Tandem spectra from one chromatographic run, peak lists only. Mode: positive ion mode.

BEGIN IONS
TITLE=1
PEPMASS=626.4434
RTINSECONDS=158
104.1107 57
184.0791 44
186.0847 3
258.1268 3
362.1132 3
525.7892 3
606.4758 29
608.4224 14
624.5115 3
626.4446 100
END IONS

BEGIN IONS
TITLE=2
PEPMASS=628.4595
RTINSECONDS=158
70.0631 2
86.0962 2
88.0883 2
104.1093 34
184.0772 44
185.0834 3
608.4120 3
610.4381 11
626.4481 21
628.4512 100
END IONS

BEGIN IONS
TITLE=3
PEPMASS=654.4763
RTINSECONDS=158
104.1078 39
175.0683 3
184.0772 58
189.8554 6
238.8893 3
240.9202 6
610.4728 9
628.4688 31
636.4528 12
654.4727 100
END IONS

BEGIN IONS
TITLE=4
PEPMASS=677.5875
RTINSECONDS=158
124.9969 2
184.0772 100
185.0872 3
186.0866 2
654.4870 6
677.5971 15
END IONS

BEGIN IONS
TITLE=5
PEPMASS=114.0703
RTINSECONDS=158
43.0313 10
44.0514 100
114.0705 3
END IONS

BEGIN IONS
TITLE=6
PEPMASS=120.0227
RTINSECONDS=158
42.0369 10
43.0295 20
44.0505 100
53.0405 10
56.0513 20
58.0693 20
77.0372 51
91.0583 20
103.0580 20
114.0750 20
END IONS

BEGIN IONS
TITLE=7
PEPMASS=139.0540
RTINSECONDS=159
55.0312 43
65.0405 29
82.0400 43
92.0278 29
94.0408 29
95.0451 29
112.0413 71
119.0392 71
121.0440 71
139.0536 100
END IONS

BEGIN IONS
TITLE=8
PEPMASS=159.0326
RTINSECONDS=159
62.9841 20
69.0107 20
76.9299 100
82.0604 20
95.0602 20
97.0269 20
102.0177 20
115.0588 40
130.0690 40
132.0834 40
END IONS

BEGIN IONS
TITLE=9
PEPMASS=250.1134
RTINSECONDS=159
44.0505 7
86.0727 4
114.0705 100
END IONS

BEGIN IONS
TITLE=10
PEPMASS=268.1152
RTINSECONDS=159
136.0669 100
END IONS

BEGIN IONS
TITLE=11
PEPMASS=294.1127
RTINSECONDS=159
57.0330 1
119.0392 2
136.0669 100
END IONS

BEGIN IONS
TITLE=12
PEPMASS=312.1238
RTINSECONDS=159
73.0300 8
99.0264 4
102.0575 4
105.0420 4
136.0653 100
137.0868 4
141.0377 8
155.9616 4
159.0535 4
193.7832 4
END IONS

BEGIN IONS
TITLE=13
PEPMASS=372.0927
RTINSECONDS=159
60.0827 10
85.0302 100
95.0876 1
136.0653 26
144.1034 2
211.2120 4
313.2527 4
END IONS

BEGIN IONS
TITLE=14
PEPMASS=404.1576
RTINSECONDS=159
85.0289 2
136.0669 100
268.1136 18
372.3225 1
END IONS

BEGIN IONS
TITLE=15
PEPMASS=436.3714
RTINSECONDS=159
60.0827 6
86.0975 26
114.0660 3
125.0016 31
136.0669 55
166.0663 2
184.0772 26
185.0872 2
268.1158 16
436.3709 100
END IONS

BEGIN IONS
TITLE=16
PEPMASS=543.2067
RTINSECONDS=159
60.0816 8
86.0975 8
125.0031 12
136.0669 53
137.0671 12
184.0867 15
276.1137 8
390.1437 8
408.1514 66
436.3709 100
END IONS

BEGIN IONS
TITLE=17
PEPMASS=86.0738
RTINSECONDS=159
41.0406 50
43.0157 43
46.0053 43
47.0656 43
50.0632 43
50.9701 43
56.0492 43
58.9994 43
68.0498 100
71.0642 50
END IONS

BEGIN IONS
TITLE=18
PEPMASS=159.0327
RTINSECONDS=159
42.0342 17
75.0556 20
76.9288 100
95.0480 20
98.9790 20
103.0581 20
115.0544 40
117.0635 20
130.0707 60
131.0695 60
END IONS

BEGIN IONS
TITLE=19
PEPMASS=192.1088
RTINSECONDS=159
91.0544 33
93.0608 33
95.0576 33
101.0690 33
103.0581 33
108.0521 33
119.0516 67
120.0873 67
131.0728 67
149.0479 100
END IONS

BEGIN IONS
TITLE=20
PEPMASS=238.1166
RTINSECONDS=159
45.0354 2
93.0717 1
103.0581 5
107.0494 2
120.0858 100
130.0675 1
131.0535 1
END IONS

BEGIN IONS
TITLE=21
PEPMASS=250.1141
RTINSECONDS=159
44.0505 7
86.0728 4
114.0706 100
END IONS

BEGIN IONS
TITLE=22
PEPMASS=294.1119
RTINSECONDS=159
86.0741 1
113.0447 1
114.0706 100
136.0638 13
END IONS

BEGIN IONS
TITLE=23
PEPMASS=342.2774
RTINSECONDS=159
57.0341 4
60.0828 12
67.0564 4
81.0730 4
85.0303 100
97.1032 4
144.1070 6
157.0518 6
283.2092 6
342.2741 10
END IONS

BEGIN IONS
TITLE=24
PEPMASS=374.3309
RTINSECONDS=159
57.0723 7
60.0838 13
85.0329 75
86.0350 27
87.0351 27
136.0654 100
137.0656 13
138.0645 20
315.2586 20
374.3323 27
END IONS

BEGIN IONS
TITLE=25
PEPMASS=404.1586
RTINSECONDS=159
136.0654 100
268.1138 17
END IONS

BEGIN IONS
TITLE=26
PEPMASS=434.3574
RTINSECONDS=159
60.0838 4
71.0773 1
86.0975 16
98.9874 1
125.0017 20
136.0654 23
166.0665 1
184.0774 15
268.1115 8
434.3568 100
END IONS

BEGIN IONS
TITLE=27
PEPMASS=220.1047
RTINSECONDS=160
84.0817 25
91.0598 25
100.0430 25
104.8607 25
105.0781 25
120.0858 25
122.0201 25
129.0725 25
157.0853 100
203.0934 50
END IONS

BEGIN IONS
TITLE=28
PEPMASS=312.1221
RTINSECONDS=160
44.0515 2
74.9339 2
86.0741 10
114.0691 100
136.0687 48
141.0395 2
END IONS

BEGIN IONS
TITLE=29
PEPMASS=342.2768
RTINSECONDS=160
43.0544 3
60.0838 10
81.0692 4
85.0316 100
97.1087 4
144.1087 4
163.1545 6
181.1622 4
283.2021 4
342.2793 9
END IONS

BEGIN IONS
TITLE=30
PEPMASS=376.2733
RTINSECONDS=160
60.0828 17
85.0316 34
114.0661 9
163.1509 9
185.1696 9
258.1903 9
293.2007 9
298.0891 9
342.2715 17
376.2708 100
END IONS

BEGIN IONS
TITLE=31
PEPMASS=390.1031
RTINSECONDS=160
97.0381 3
99.0111 3
113.0447 3
114.0721 3
131.0631 3
136.0654 100
159.0377 6
191.0212 3
219.0241 6
376.2790 6
END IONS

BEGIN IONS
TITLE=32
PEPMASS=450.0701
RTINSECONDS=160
50.0801 5
53.9946 5
94.0749 6
96.1293 6
114.0736 19
136.0670 100
182.0959 6
250.9924 6
266.9897 6
297.0007 6
END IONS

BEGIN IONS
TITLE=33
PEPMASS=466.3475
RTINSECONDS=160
60.0806 3
86.0988 19
104.1080 35
125.0033 3
166.0683 3
181.0336 5
184.0812 7
240.1118 9
312.3409 3
466.3501 100
END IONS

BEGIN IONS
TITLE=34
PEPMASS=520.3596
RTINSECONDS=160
60.0871 2
86.1002 4
104.1108 8
125.0048 4
136.0654 10
181.0317 6
184.0774 100
240.1097 4
294.3328 4
466.3501 42
END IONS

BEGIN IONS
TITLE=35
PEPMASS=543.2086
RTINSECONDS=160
136.0670 100
137.0722 5
184.0793 18
185.0798 9
276.1070 7
350.1502 5
360.1293 5
390.1330 11
408.1519 83
543.2043 7
END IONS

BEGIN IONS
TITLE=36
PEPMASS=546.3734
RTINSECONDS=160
136.0621 14
184.0793 100
185.0836 7
186.0887 7
268.1161 11
279.0972 11
341.3232 11
408.1490 25
487.2997 14
546.3763 27
END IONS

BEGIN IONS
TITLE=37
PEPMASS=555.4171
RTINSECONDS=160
104.1123 3
110.0185 3
136.0523 3
158.1051 6
184.0755 100
185.0282 3
323.1324 3
325.3442 3
379.1934 3
555.4177 6
END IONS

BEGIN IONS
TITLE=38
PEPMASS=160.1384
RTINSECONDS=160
54.0319 1
57.0363 42
58.0694 1
59.0362 1
60.0828 5
76.9226 1
86.0076 2
96.0440 1
101.0620 100
101.9909 1
END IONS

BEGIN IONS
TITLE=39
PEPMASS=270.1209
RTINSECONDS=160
57.0342 2
119.0379 2
136.0655 100
137.0673 37
138.0679 18
END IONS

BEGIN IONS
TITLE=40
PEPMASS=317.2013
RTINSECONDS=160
93.0704 17
97.0133 23
136.0671 82
137.0706 17
138.0712 29
147.0848 17
196.1757 55
226.1740 23
254.1619 100
272.1747 53
END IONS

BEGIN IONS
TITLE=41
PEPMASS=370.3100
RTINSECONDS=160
60.0817 10
67.0542 1
69.0715 1
81.0743 1
85.0303 100
95.0878 1
144.1037 3
209.1952 4
311.2269 4
370.3110 16
END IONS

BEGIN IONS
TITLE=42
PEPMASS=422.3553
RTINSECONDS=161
60.0839 4
85.0264 9
86.0963 21
97.1046 4
112.8999 4
125.0033 19
179.1157 6
184.0775 36
370.3110 7
422.3591 100
END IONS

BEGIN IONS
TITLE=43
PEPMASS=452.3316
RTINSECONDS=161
44.0515 4
86.0989 17
104.1138 25
125.0065 4
136.0671 4
181.0299 11
184.0794 18
240.1098 21
422.3591 13
452.3329 100
END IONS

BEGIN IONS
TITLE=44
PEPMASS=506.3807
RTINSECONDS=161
86.0989 10
98.9301 5
104.1080 16
125.0065 5
166.0630 5
181.0375 8
184.0889 5
240.1142 10
452.3269 21
506.3764 100
END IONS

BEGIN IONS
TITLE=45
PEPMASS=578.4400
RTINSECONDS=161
86.0937 3
104.1095 40
124.9986 3
163.9922 3
184.0794 49
258.1205 5
313.0941 3
510.4102 8
560.4272 11
578.4389 100
END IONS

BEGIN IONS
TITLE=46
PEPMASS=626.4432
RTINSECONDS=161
60.0828 2
104.1095 52
136.0638 3
184.0794 47
320.8857 3
362.1085 5
560.4339 3
578.4389 17
608.4304 14
626.4457 100
END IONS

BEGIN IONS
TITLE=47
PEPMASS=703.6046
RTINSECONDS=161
184.0794 100
185.0799 1
626.4457 1
703.6010 16
END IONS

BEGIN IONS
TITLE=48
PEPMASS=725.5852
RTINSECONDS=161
86.1015 4
104.1095 1
184.0813 100
185.0818 3
542.5138 8
637.0001 3
666.5154 10
685.6005 7
703.6085 47
725.5853 25
END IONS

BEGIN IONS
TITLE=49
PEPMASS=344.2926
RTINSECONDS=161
57.0352 4
60.0806 9
83.0886 4
85.0329 100
86.1002 4
95.0905 4
98.9902 5
183.1824 5
285.2256 7
327.0882 5
END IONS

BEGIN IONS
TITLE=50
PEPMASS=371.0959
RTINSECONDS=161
57.0724 2
60.0839 3
69.0704 2
71.0892 2
85.0303 26
86.0376 4
112.0548 5
129.0598 5
136.0655 100
190.0320 4
END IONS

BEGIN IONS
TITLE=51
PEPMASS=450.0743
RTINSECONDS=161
69.0330 5
85.0303 5
86.0311 5
96.9039 5
98.9902 5
112.0563 5
114.0692 19
136.0671 100
190.0145 5
450.0790 15
END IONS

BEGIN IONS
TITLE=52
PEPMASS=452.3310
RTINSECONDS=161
86.0976 14
97.1005 2
98.9902 2
104.1123 37
114.0707 2
136.0638 6
181.0318 9
184.0737 7
240.1076 11
452.3299 100
END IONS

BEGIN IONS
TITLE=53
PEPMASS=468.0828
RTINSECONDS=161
56.0104 6
59.9358 6
81.0718 6
86.0976 12
104.1080 6
136.0671 100
184.0641 6
218.9993 6
240.1120 12
452.3358 71
END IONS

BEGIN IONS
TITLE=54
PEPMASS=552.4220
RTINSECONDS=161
58.9358 3
86.1002 7
94.9521 3
104.1109 32
136.0655 10
177.0490 7
184.0813 100
496.3759 10
534.4229 13
552.4246 45
END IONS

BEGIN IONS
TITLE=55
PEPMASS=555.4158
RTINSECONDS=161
86.0976 2
98.9832 1
104.1023 1
121.0906 1
125.0002 1
162.9034 1
184.0794 100
185.0856 1
294.0775 1
552.4346 4
END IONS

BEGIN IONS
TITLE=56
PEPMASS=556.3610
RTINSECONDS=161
44.0515 4
53.0621 4
98.9231 4
133.0950 4
169.2017 4
184.0794 100
185.0856 8
216.9824 4
236.7895 4
415.3355 52
END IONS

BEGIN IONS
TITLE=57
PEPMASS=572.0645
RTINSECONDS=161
66.0339 3
104.1123 5
136.0655 100
137.0739 3
159.0254 3
184.0832 8
262.0687 3
370.9712 5
415.3441 8
554.0709 5
END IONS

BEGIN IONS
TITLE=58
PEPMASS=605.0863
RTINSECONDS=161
104.1109 33
136.0688 100
184.0813 67
298.7691 33
311.7974 33
396.0990 33
409.9570 33
476.0637 33
527.6059 67
572.0582 67
END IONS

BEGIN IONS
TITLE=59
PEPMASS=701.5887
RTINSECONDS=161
86.0976 1
184.0813 100
701.5894 20
END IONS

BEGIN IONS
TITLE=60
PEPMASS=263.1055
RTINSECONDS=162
55.0312 14
67.0311 14
82.0426 37
92.0238 11
94.0422 36
110.0391 100
119.0392 69
137.0523 71
232.0811 13
263.1023 27
END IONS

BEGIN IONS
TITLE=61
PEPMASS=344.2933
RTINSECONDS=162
57.0309 3
60.0827 8
85.0302 100
95.0890 3
98.9887 5
136.0653 3
183.1841 5
285.2158 8
327.0954 5
344.2919 15
END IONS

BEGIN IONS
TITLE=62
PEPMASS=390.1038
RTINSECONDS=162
85.0289 5
97.0298 5
114.0660 3
119.0377 3
136.0637 100
137.0589 3
144.1052 5
177.0095 5
268.1137 5
344.2867 5
END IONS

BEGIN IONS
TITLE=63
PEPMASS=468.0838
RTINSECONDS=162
97.0298 7
104.1093 2
136.0653 100
137.0721 2
139.0056 2
147.0812 2
176.0031 2
181.9498 2
184.0811 2
410.2582 4
END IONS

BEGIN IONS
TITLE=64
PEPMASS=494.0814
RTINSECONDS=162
44.0542 2
86.0962 3
104.1179 3
136.0653 21
184.0811 100
226.9734 3
240.1052 3
322.3597 5
340.3733 3
476.3606 3
END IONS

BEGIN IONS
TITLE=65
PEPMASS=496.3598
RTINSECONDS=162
86.0975 2
184.0792 100
496.3534 3
END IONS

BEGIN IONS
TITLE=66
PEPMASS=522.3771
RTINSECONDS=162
86.0962 1
184.0792 100
504.3696 2
522.3791 3
END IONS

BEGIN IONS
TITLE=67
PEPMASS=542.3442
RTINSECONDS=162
75.9850 1
86.0949 4
104.1108 3
125.0063 1
136.0653 11
184.0811 100
366.7386 3
407.1528 8
504.3665 4
522.3791 7
END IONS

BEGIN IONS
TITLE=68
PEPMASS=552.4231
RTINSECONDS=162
104.1079 55
136.0719 8
184.0773 100
185.0816 12
186.0886 8
369.3457 12
407.1472 12
475.3336 8
534.4125 21
552.4174 85
END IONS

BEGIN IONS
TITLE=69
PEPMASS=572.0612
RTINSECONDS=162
97.0284 5
104.1079 8
114.0645 3
136.0670 100
184.0754 21
294.1133 5
328.9561 5
534.3963 5
552.4141 13
572.0609 28
END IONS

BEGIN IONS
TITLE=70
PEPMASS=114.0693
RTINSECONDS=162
43.0314 12
44.0514 100
114.0675 2
END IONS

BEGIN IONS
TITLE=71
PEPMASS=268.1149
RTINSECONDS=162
57.0352 1
119.0392 1
136.0686 100
END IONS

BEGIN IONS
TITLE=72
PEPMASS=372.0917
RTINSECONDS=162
119.0392 2
136.0670 100
END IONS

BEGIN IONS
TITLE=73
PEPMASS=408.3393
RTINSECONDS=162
56.0503 1
60.0816 11
63.0845 1
71.0737 3
86.0975 32
125.0016 36
136.0637 20
166.0646 3
184.0792 28
408.3390 100
END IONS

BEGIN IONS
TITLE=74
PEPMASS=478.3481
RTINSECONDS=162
60.0849 9
86.1040 9
104.1122 22
125.0016 28
181.0334 9
184.0792 18
240.1052 13
408.3333 90
419.2854 9
478.3441 100
END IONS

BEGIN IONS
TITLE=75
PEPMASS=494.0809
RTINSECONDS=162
44.0505 1
60.0849 1
86.0975 2
104.1093 4
125.0016 1
136.0637 10
184.0773 100
322.3647 2
476.3330 2
478.3472 2
END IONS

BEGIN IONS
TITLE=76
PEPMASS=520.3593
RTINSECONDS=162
86.1001 3
104.1079 1
125.0048 1
136.0620 2
184.0792 100
494.3765 2
502.3579 3
520.3607 6
END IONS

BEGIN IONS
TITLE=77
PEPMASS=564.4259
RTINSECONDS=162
47.0242 5
59.9727 5
60.0849 5
73.9384 5
81.0704 5
104.1165 20
118.9457 5
184.0811 100
520.3446 20
546.4089 10
END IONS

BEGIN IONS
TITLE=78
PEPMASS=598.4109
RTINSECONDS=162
86.1001 2
104.1108 57
136.0604 2
184.0773 61
258.1202 4
415.3379 2
564.4160 2
580.3901 11
596.5837 2
598.4044 100
END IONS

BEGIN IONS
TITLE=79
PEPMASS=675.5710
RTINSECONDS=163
86.0975 1
104.1079 1
184.0792 100
598.4078 3
657.5649 2
675.5722 9
END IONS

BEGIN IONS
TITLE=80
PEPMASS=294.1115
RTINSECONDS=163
64.9976 1
73.0337 1
78.9873 3
87.0508 1
113.0448 4
114.0301 1
115.0243 4
119.0409 3
136.0671 100
137.0673 3
END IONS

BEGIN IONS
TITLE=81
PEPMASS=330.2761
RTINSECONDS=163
54.0794 6
59.0621 6
60.0828 12
80.9440 6
85.0303 100
91.0611 6
96.9233 19
98.9832 19
136.0737 19
330.2806 19
END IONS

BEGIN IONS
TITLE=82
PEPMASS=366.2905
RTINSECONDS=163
44.0515 100
80.9516 8
81.0680 8
85.0342 33
98.9888 8
113.0433 8
124.0702 8
125.0049 8
136.0605 25
177.0564 8
END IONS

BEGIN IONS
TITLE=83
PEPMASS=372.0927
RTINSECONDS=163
69.0365 1
85.0303 1
119.0378 1
136.0655 100
191.0251 3
372.0899 2
END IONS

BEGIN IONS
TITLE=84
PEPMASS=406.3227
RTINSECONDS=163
60.0817 4
71.0714 4
83.0834 4
86.1002 13
125.0018 21
136.0638 100
137.0673 9
184.0813 17
402.9417 9
406.3199 34
END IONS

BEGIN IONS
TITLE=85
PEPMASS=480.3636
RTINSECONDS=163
86.0963 6
95.0905 1
104.1094 29
107.0945 1
125.0065 2
181.0261 5
184.0794 7
240.1120 9
339.2985 5
480.3693 100
END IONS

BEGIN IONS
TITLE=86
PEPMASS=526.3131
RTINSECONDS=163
44.0505 4
104.1137 17
177.1275 9
184.0794 47
185.0818 13
186.0831 17
385.2878 100
474.1674 9
508.3865 9
510.3879 13
END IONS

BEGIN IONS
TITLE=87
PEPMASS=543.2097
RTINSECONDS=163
136.0655 66
159.9447 5
184.0813 13
213.8450 5
276.1118 5
350.1503 5
385.2767 5
390.1415 10
408.1464 100
502.1852 5
END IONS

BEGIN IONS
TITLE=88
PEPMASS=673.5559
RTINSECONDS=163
86.1002 1
104.1066 1
136.0671 1
184.0794 100
262.0983 1
408.1293 1
655.5526 2
673.5580 15
END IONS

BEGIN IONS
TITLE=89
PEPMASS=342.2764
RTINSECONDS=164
60.0828 6
67.0565 3
81.0718 8
83.0937 3
85.0316 100
95.0891 3
97.0658 3
136.8272 3
144.1053 8
157.0502 3
END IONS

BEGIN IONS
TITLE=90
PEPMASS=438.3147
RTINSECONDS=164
44.0505 75
85.0355 25
96.9233 25
97.1060 25
125.0002 50
193.0564 50
266.3014 100
284.2983 75
342.2742 75
438.3201 50
END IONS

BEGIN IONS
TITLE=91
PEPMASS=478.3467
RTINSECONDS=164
51.9409 8
80.9504 8
86.1054 8
96.9219 8
104.1080 38
108.8542 15
125.0018 8
184.0775 15
240.1120 15
478.3416 100
END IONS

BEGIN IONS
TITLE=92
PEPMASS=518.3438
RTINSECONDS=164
80.9504 15
136.0655 100
146.9842 60
184.0755 75
268.1231 30
313.2855 30
381.3284 30
459.2757 45
478.3446 30
518.3434 60
END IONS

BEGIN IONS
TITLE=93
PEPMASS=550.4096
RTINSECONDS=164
86.0989 4
104.1094 71
181.0355 1
184.0794 97
258.1182 2
367.3340 1
532.3942 14
550.4081 100
END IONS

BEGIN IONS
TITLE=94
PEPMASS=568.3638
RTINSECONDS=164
86.0976 3
104.1094 46
105.1171 1
125.0127 1
165.9815 1
184.0794 100
258.1250 2
532.3909 11
550.4081 43
568.3633 36
END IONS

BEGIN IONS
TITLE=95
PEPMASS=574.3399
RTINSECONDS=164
104.1066 18
136.0671 9
184.0755 53
197.9611 5
200.9801 5
262.0596 100
516.3360 9
550.3620 9
556.4087 9
568.3599 34
END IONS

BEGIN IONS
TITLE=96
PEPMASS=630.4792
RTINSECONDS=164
86.0963 6
88.9638 6
104.1152 23
121.0070 6
137.0739 6
154.9998 6
184.0794 100
262.0732 12
574.3326 18
612.4511 12
END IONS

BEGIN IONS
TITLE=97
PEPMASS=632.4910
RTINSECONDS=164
104.1080 48
105.1127 16
136.0622 16
184.0813 100
186.0811 16
234.9850 16
255.8450 16
612.4824 32
614.4700 48
630.4760 79
END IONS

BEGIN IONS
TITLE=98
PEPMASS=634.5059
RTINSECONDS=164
104.1080 41
129.8849 5
184.0813 21
200.7888 5
266.1936 5
270.8038 5
282.7719 5
616.4852 16
632.4820 21
634.5052 100
END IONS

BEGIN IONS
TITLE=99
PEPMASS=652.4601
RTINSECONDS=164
86.0976 6
104.1094 31
184.0794 25
232.0685 6
234.8945 6
340.0574 6
471.4691 6
479.5010 6
634.5017 25
652.4546 100
END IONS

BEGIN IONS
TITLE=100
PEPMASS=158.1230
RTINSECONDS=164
43.9684 21
45.0551 21
45.9672 21
46.0673 21
47.9052 21
77.0483 25
103.0594 25
128.0509 25
130.0722 100
139.1265 25
END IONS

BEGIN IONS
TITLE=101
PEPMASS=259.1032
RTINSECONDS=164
96.0452 100
98.0652 29
111.1238 19
112.0532 29
113.0566 29
139.0569 48
162.0594 29
169.0699 29
177.0730 38
181.0674 29
END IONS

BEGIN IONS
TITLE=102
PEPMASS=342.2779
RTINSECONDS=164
58.0650 4
60.0816 8
81.0717 4
83.0872 6
85.0315 100
95.0904 4
97.1045 4
121.1058 6
163.1544 10
181.1677 6
END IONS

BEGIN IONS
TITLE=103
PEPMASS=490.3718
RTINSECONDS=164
60.0805 25
79.0434 12
81.0729 12
85.0302 100
95.0904 12
99.0852 12
145.0548 37
184.0791 62
341.3228 25
490.3723 88
END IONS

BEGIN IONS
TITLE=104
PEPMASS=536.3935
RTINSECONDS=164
104.1093 39
147.0692 9
184.0772 100
221.0878 7
281.0631 44
326.9733 7
341.0243 11
415.0456 12
518.3907 9
536.3992 63
END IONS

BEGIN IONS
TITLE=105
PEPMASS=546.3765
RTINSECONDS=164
71.0772 1
104.1093 19
184.0772 100
185.0834 6
186.0924 3
279.1063 3
487.2993 3
528.3640 6
536.3928 4
546.3726 32
END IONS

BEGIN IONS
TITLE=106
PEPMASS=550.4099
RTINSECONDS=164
60.0849 1
86.0988 2
104.1093 69
184.0791 69
185.0853 1
258.1201 2
367.3389 2
532.3935 11
546.3759 1
550.4074 100
END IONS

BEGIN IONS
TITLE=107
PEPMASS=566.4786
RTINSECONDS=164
86.0975 10
91.8594 7
93.0458 3
104.1093 24
184.0772 40
258.1246 3
367.3416 7
473.3042 7
532.4000 27
550.4074 100
END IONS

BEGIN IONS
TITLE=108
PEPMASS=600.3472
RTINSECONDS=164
104.1136 25
107.0449 8
136.0669 8
166.0627 8
184.0810 17
184.9764 8
262.0547 100
362.1079 25
566.4744 17
582.4130 33
END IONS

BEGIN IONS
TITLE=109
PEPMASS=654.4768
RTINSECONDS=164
86.1014 8
104.1079 34
105.1025 4
148.9705 4
184.0753 35
262.0592 8
362.0919 12
600.4136 16
636.4777 12
654.4691 100
END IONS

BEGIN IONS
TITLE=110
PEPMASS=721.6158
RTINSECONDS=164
78.0495 5
151.1811 5
184.0791 100
185.0853 5
186.0847 11
306.2752 5
342.0476 5
344.0493 11
345.0197 11
654.4799 21
END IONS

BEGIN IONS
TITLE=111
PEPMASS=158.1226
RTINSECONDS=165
41.9877 14
42.9061 14
45.0334 17
46.9808 14
48.9487 14
70.0654 17
74.9350 33
85.0302 17
103.0637 33
130.0722 100
END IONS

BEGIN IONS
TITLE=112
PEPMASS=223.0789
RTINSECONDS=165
63.0923 20
65.0405 20
98.9733 20
105.0694 20
112.0561 20
121.0316 20
124.1185 20
130.0674 20
149.0306 100
164.0388 20
END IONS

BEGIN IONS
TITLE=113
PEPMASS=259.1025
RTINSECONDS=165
82.0668 25
96.0480 33
98.0624 25
110.0597 25
112.0532 17
113.0521 17
139.0503 100
165.0718 33
169.0625 49
177.0712 67
END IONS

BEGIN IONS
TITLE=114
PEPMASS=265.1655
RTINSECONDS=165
59.8900 11
68.0497 11
72.0831 22
95.0630 11
120.0811 100
136.0653 55
196.9675 33
217.0711 22
223.9851 55
251.9817 22
END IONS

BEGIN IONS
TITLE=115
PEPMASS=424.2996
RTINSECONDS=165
44.0533 17
52.9853 17
80.9490 51
103.8972 17
120.0857 17
136.0686 34
177.1161 34
252.2718 100
270.2857 34
290.1523 34
END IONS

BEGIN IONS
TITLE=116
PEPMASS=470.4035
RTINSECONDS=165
60.0838 50
85.0315 100
136.0669 50
179.0327 25
209.1278 25
253.1990 25
266.8242 25
286.2681 25
308.7520 25
470.4101 100
END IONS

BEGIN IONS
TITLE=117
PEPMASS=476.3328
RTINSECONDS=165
89.0658 67
133.0851 33
136.0718 67
177.0880 33
221.0857 33
236.0717 33
286.8533 33
295.1312 33
470.4162 67
476.3298 100
END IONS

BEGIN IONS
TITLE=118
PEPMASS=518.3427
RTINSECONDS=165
59.0231 33
60.0849 33
86.0975 67
104.1093 67
136.0653 67
159.0730 67
184.0791 100
268.1067 67
313.2876 67
459.2600 100
END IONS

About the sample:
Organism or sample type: Homo sapiens
Instrument: ABI Sciex 6600 TripleTOF
Preparation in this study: Cells extracted with acetonitrile:methanol:water 2:2:1 with labeled internal standards, homogenized, sonicated, dried, reconstituted in 50% acetonitrile; HILIC (BEH Amide) UPLC with TripleTOF 6600 IDA, positive mode.
Study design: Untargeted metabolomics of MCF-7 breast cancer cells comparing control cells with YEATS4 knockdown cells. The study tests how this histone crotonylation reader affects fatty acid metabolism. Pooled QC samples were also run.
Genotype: wild type
Material: breast cancer cells
Strain: MCF-7
Run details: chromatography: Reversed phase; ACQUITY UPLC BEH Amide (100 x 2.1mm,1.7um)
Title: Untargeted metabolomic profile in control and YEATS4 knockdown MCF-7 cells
